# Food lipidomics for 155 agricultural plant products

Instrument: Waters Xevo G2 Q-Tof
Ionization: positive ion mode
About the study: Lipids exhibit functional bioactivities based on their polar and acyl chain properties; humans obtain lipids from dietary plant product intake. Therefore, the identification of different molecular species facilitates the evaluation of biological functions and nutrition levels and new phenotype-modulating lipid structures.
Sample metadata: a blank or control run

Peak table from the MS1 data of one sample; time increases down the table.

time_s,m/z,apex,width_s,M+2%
257,536.504,2.0e2,2,-
257,392.286,3.3e2,2,-
257,171.131,1.7e2,2,-
257,427.374,4.7e2,7,-
258,427.382,3.0e2,3,-
258,413.257,2.7e2,2,-
258,142.121,2.2e2,2,-
258,195.110,1.8e2,2,-
258,129.103,2.5e2,1,-
258,338.340,2.0e2,1,-
258,217.107,1.6e2,2,-
258,151.124,5.2e2,3,-
259,301.220,3.8e2,2,-
259,183.148,3.2e2,5,-
259,758.574,1.9e2,4,-
259,392.276,3.4e2,2,-
259,436.351,2.1e2,1,-
259,228.198,1.7e2,2,-
259,146.117,5.0e2,2,-
259,114.091,1.9e2,2,-
259,413.266,1.9e2,3,-
259,566.373,1.6e2,3,-
260,129.110,2.0e2,3,-
260,167.038,4.5e2,2,-
260,450.355,2.6e2,2,-
260,207.159,3.3e2,3,-
260,237.114,1.7e2,2,-
261,392.284,4.0e2,2,-
261,140.081,2.9e2,1,-
261,419.319,1.8e2,2,-
261,199.172,2.5e2,5,-
261,338.347,2.3e2,2,-
261,139.126,2.7e2,2,-
261,125.112,2.0e2,2,-
262,128.105,4.7e2,3,-
263,209.077,3.2e2,2,-
263,217.103,2.4e2,3,-
263,155.112,3.2e2,2,-
263,183.151,4.2e2,1,-
263,301.219,3.3e2,2,-
263,419.324,2.9e2,2,-
263,167.036,2.8e2,2,-
264,142.125,4.5e2,2,-
264,207.160,2.0e2,2,-
264,566.375,2.0e2,3,-
264,413.267,1.8e2,2,-
265,185.153,2.1e2,1,-
265,279.098,2.2e2,2,-
265,338.342,2.0e2,2,-
265,427.373,4.1e2,4,-
265,209.080,2.8e2,2,-
266,301.212,4.7e2,3,-
266,183.147,3.4e2,5,-
266,137.108,1.9e2,3,-
266,169.139,3.9e2,3,-
266,167.036,2.8e2,2,-
266,114.092,1.6e2,3,-
266,139.122,3.2e2,2,-
266,539.164,1.9e2,2,-
266,198.161,1.7e2,2,-
267,537.158,4.0e2,2,-
267,427.388,3.8e2,2,-
267,392.289,4.3e2,4,-
267,155.115,3.8e2,1,-
267,114.089,2.2e2,4,-
267,217.110,1.7e2,1,-
268,427.380,4.0e2,2,-
268,251.162,3.8e2,1,-
268,155.120,2.4e2,3,-
268,315.249,2.2e2,3,-
268,188.201,1.7e2,2,-
268,209.086,2.5e2,2,-
269,371.316,2.0e2,3,-
269,199.172,3.6e2,4,-
269,279.159,3.2e2,3,-
269,114.094,2.6e2,1,-
269,139.125,2.5e2,2,-
270,338.344,3.3e2,3,-
270,219.179,1.8e2,3,-
270,183.155,2.1e2,3,-
270,129.103,4.4e2,2,-
270,158.154,2.1e2,2,-
271,209.081,1.9e2,3,-
271,139.123,5.7e2,1,-
271,185.114,2.9e2,1,-
271,125.108,2.1e2,3,-
271,128.106,3.7e2,1,-
271,199.175,3.3e2,4,-
271,195.128,1.7e2,3,-
271,285.217,1.7e2,2,-
271,450.355,2.2e2,4,-
272,427.375,4.5e2,4,-
272,183.151,4.1e2,3,-
272,129.065,1.9e2,2,-
272,217.105,3.1e2,2,-
272,392.285,3.3e2,2,-
272,142.122,2.0e2,2,-
272,248.166,1.9e2,2,-
273,149.027,5.8e2,2,-
273,149.019,2.9e2,4,-
